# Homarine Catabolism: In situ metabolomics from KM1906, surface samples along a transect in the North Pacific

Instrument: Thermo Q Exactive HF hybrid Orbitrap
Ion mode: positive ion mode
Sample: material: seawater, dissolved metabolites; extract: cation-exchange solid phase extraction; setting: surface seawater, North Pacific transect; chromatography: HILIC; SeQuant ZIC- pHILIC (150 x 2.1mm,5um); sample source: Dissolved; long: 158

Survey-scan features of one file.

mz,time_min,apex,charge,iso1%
173.081,21.06,1.6e4,-,-
170.154,21.06,1.6e4,-,-
336.326,21.07,1.6e4,-,-
101.080,21.09,1.8e4,-,-
399.028,21.09,1.6e4,-,-
139.075,21.10,1.6e4,-,-
198.950,21.12,1.6e4,-,-
304.937,21.13,2.4e4,-,-
313.996,21.13,1.6e4,-,-
336.859,21.18,2.3e4,-,-
121.101,21.18,1.7e4,-,-
126.092,21.18,1.6e4,-,-
60.058,21.18,1.6e4,-,-
256.984,21.18,1.5e4,-,-
169.086,21.20,1.8e4,-,-
334.090,21.21,2.5e4,-,-
506.852,21.23,1.5e4,-,-
181.939,21.24,3.0e4,-,-
259.916,21.24,1.7e4,-,-
492.324,21.26,2.1e4,-,-
124.042,21.27,2.4e4,-,-
141.051,21.29,6.4e4,-,-
101.080,21.29,1.5e4,-,-
227.267,21.30,1.9e4,-,-
311.945,21.32,1.8e4,-,-
184.170,21.34,1.8e4,-,-
222.966,21.34,1.5e4,-,-
122.007,21.35,5.0e4,-,-
218.895,21.37,2.3e4,-,-
109.065,21.37,2.2e4,-,-
111.039,21.37,2.0e4,-,-
100.025,21.37,1.8e4,-,-
202.144,21.43,1.9e4,-,-
143.154,21.43,1.7e4,-,-
252.145,21.43,1.6e4,-,-
211.170,21.43,1.5e4,-,-
116.002,21.44,4.7e4,-,-
173.081,21.44,1.6e4,-,-
143.011,21.46,1.8e4,-,-
375.938,21.48,4.4e4,-,-
198.001,21.48,2.3e4,-,-
124.041,21.48,2.0e4,-,-
353.906,21.48,1.5e4,-,-
153.128,21.48,1.5e4,-,-
119.040,21.49,3.3e4,-,-
297.960,21.49,2.5e4,-,-
179.064,21.49,2.1e4,-,-
227.265,21.49,1.6e4,-,-
250.051,21.51,3.5e4,-,-
298.902,21.51,2.3e4,-,-
241.004,21.51,1.7e4,-,-
380.859,21.52,2.0e4,-,-
67.042,21.52,1.7e4,-,-
198.944,21.52,1.7e4,-,-
78.956,21.54,4.6e4,-,-
506.852,21.54,1.8e4,-,-
261.121,21.54,1.7e4,-,-
102.034,21.54,1.5e4,-,-
203.956,21.55,1.0e5,-,-
313.996,21.55,1.8e4,-,-
159.149,21.57,1.8e4,-,-
217.950,21.58,2.5e4,-,-
280.899,21.60,3.1e4,-,-
453.881,21.60,1.8e4,-,-
230.140,21.60,1.7e4,-,-
242.907,21.62,4.2e4,-,-
157.029,21.62,3.4e4,-,-
128.082,21.62,2.0e4,-,-
121.101,21.62,1.6e4,-,-
180.940,21.65,1.9e4,-,-
193.002,21.65,1.6e4,-,-
149.117,21.65,1.5e4,-,-
338.870,21.66,1.6e4,-,-
265.177,21.68,1.8e4,-,-
274.274,21.71,1.6e4,-,-
142.948,21.73,1.0e5,-,-
89.035,21.73,3.7e4,-,-
333.056,21.73,1.9e4,-,-
412.889,21.73,1.8e4,-,-
231.159,21.73,1.6e4,-,-
126.092,21.73,1.6e4,-,-
96.045,21.74,9.0e4,-,-
85.051,21.74,8.1e4,-,-
105.070,21.74,1.9e4,-,-
121.051,21.74,1.8e4,-,-
86.097,21.74,1.8e4,-,-
277.098,21.76,3.8e4,-,-
418.894,21.76,3.0e4,-,-
136.062,21.76,2.7e4,-,-
113.046,21.76,2.5e4,-,-
240.069,21.76,2.4e4,-,-
174.113,21.76,1.8e4,-,-
209.154,21.76,1.7e4,-,-
139.050,21.76,1.6e4,-,-
378.863,21.77,3.0e4,-,-
212.165,21.77,2.0e4,-,-
242.914,21.77,1.6e4,-,-
351.938,21.79,3.7e4,-,-
315.921,21.79,3.3e4,-,-
226.937,21.79,2.5e4,-,-
130.958,21.79,2.4e4,-,-
302.882,21.79,1.8e4,-,-
120.081,21.79,1.7e4,-,-
178.123,21.79,1.7e4,-,-
146.926,21.79,1.7e4,-,-
178.903,21.79,1.6e4,-,-
300.885,21.80,6.9e4,-,-
226.180,21.80,6.0e4,-,-
438.843,21.80,2.9e4,-,-
130.061,21.80,2.6e4,-,-
124.097,21.80,2.0e4,-,-
167.154,21.80,1.9e4,-,-
240.918,21.82,6.7e4,-,-
77.039,21.82,6.0e4,-,-
374.904,21.82,4.4e4,-,-
226.904,21.82,2.3e4,-,-
289.249,21.82,1.9e4,-,-
261.121,21.82,1.5e4,-,-
96.958,21.83,1.1e5,-,-
186.944,21.83,6.5e4,-,-
142.061,21.83,5.5e4,-,-
186.912,21.83,4.0e4,-,-
252.046,21.83,4.0e4,-,-
103.087,21.83,3.5e4,-,-
374.857,21.83,2.4e4,-,-
252.929,21.83,1.8e4,-,-
301.885,21.83,1.7e4,-,-
479.863,21.83,1.5e4,-,-
60.058,21.83,1.5e4,-,-
318.900,21.85,3.0e4,-,-
314.886,21.85,2.5e4,-,-
144.081,21.85,2.3e4,-,-
173.081,21.85,1.6e4,-,-
273.960,21.85,1.5e4,-,-
164.930,21.86,9.2e4,-,-
120.972,21.86,5.2e4,-,-
242.914,21.86,2.0e4,-,-
73.065,21.86,1.8e4,-,-
134.097,21.86,1.7e4,-,-
120.024,21.88,2.3e4,-,-
184.920,21.88,2.1e4,-,-
122.097,21.88,2.0e4,-,-
216.160,21.88,1.9e4,-,-
166.050,21.88,1.8e4,-,-
220.925,21.90,7.6e4,-,-
116.071,21.90,4.5e4,-,-
250.892,21.90,3.1e4,-,-
358.919,21.90,2.2e4,-,-
119.086,21.90,1.9e4,-,-
143.040,21.91,8.1e4,-,-
202.933,21.91,3.5e4,-,-
274.936,21.91,3.0e4,-,-
322.867,21.91,2.6e4,-,-
261.144,21.91,2.2e4,-,-
237.076,21.91,1.9e4,-,-
128.071,21.91,1.9e4,-,-
215.164,21.91,1.8e4,-,-
170.154,21.91,1.5e4,-,-
274.910,21.93,9.7e4,-,-
136.950,21.93,7.7e4,-,-
452.881,21.93,6.2e4,-,-
296.918,21.93,5.7e4,-,-
378.901,21.93,3.3e4,-,-
98.061,21.93,2.6e4,-,-
526.884,21.93,2.4e4,-,-
292.908,21.93,2.1e4,-,-
502.881,21.93,2.1e4,-,-
343.896,21.93,2.0e4,-,-
496.872,21.93,1.8e4,-,-
309.041,21.93,1.7e4,-,-
380.900,21.94,3.1e4,-,-
212.936,21.94,3.0e4,-,-
105.034,21.94,2.2e4,-,-
